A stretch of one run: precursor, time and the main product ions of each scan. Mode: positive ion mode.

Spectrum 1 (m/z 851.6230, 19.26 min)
strong (>30%): 441.2965
medium (5-30%): 189.1381 226.9521 269.9920 294.9296 442.3016 443.3118 622.1494 786.9738 847.7164

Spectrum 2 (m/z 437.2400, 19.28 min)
strong (>30%): 437.2355
medium (5-30%): 141.1591 235.1316 283.2826 300.9616 357.3376 357.3671 371.1581 372.1583 413.4195

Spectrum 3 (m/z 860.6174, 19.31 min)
strong (>30%): 441.2978 442.3017 857.2042 858.2150
medium (5-30%): 226.9534 315.1676 345.0604 362.9185 443.3059 856.2135

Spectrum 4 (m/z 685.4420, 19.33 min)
strong (>30%): 685.4329
weak (<5%): 226.9515 264.0927 274.1881 284.8726 481.3586 553.4985 650.4340 683.6068 683.6435

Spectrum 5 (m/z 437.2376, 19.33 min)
strong (>30%): 437.2358
medium (5-30%): 198.9620 222.0223 225.1531 283.2844 331.3350 339.3422 357.1426 357.3597 395.4293

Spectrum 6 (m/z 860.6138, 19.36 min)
strong (>30%): 441.2939 857.2023
medium (5-30%): 98.8787 107.9687 194.1153 226.9502 442.2986 443.3043 824.5532 858.2167

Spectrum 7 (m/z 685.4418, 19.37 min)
strong (>30%): 685.4331
weak (<5%): 107.9606 137.1048 248.8931 305.9798 487.2939 495.8191 547.2560 650.3980 670.0875

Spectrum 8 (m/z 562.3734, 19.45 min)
strong (>30%): 226.9501 430.9038 559.3785 559.5132 560.5154
medium (5-30%): 153.9948 270.9845 301.2185 536.4568 560.3813

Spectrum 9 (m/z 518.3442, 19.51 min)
strong (>30%): 518.3420
medium (5-30%): 270.9882 381.3077 445.2060 451.0709 457.3615 515.3511 515.4348 515.4800 516.3597

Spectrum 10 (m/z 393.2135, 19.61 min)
strong (>30%): 393.2094
medium (5-30%): 158.9574 173.0761 226.9581 327.0423 327.2315 350.9980 351.1396 390.9943 391.2895

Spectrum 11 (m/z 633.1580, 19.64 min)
strong (>30%): 226.9500 633.1495
medium (5-30%): 158.9639 294.9452 362.9192 430.9150 499.9103 629.5733 631.1165 631.4417

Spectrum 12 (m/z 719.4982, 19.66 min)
strong (>30%): 226.9499 719.4913
medium (5-30%): 243.9434 362.9395 389.2135 430.9059 441.2968 448.9052 607.3920 717.6030

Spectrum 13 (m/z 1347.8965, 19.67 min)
strong (>30%): 685.4325 686.4383
medium (5-30%): 158.9702 226.8622 226.9498 430.9206 687.4435 938.0839 1319.3090 1347.8827

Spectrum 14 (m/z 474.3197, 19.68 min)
strong (>30%): 474.3138
medium (5-30%): 158.9650 190.0224 225.0160 226.9548 270.9854 337.1334 351.2062 471.3208 472.3337

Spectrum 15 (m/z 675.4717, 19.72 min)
strong (>30%): 675.4675
medium (5-30%): 176.9808 200.9541 226.9519 240.9046 307.0430 337.1368 430.9101 526.3637 537.4869

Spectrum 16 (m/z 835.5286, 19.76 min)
strong (>30%): 173.0770
medium (5-30%): 158.9649 171.1500 175.1235 226.9505 430.9167 566.8920 702.8619
weak (<5%): 172.1104 498.9016

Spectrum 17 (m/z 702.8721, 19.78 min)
strong (>30%): 226.9500 362.9259 430.9152 498.9024
medium (5-30%): 152.0987 158.9637 294.9345 431.9185 566.9031 702.8746

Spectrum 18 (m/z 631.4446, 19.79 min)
strong (>30%): 226.9516 362.9287 430.9109 498.8984 631.4377
medium (5-30%): 158.9632 303.2075 315.1936 431.9095 566.8892

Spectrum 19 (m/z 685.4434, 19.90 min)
strong (>30%): 141.8689 158.9621 185.8986 210.0781 226.9486 242.9268 252.2253 264.2697 498.9110 683.4312

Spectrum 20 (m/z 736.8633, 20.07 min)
strong (>30%): 226.9509 362.9279 430.9109
medium (5-30%): 158.9639 294.9413 369.2184 498.9086 507.1610 566.8896 634.8856

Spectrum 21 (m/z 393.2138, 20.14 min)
strong (>30%): 393.2092
medium (5-30%): 122.9262 158.9669 186.0920 226.9497 229.1577 236.0389 285.0675 286.7738 378.3501

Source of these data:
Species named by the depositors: Microbial and fungal isolates from lichen
Instrument: maXis
Study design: Microbial isolates (bacteria, fungi, cyanobacteria) were cultured from a Peltigera hymenina lichen on different agar media and extracted for LC-MS/MS. The data were co-networked with lichen scrape spectra to assign molecules to producer microbes.
This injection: material: agar culture extract
Dataset: Lichen isolates
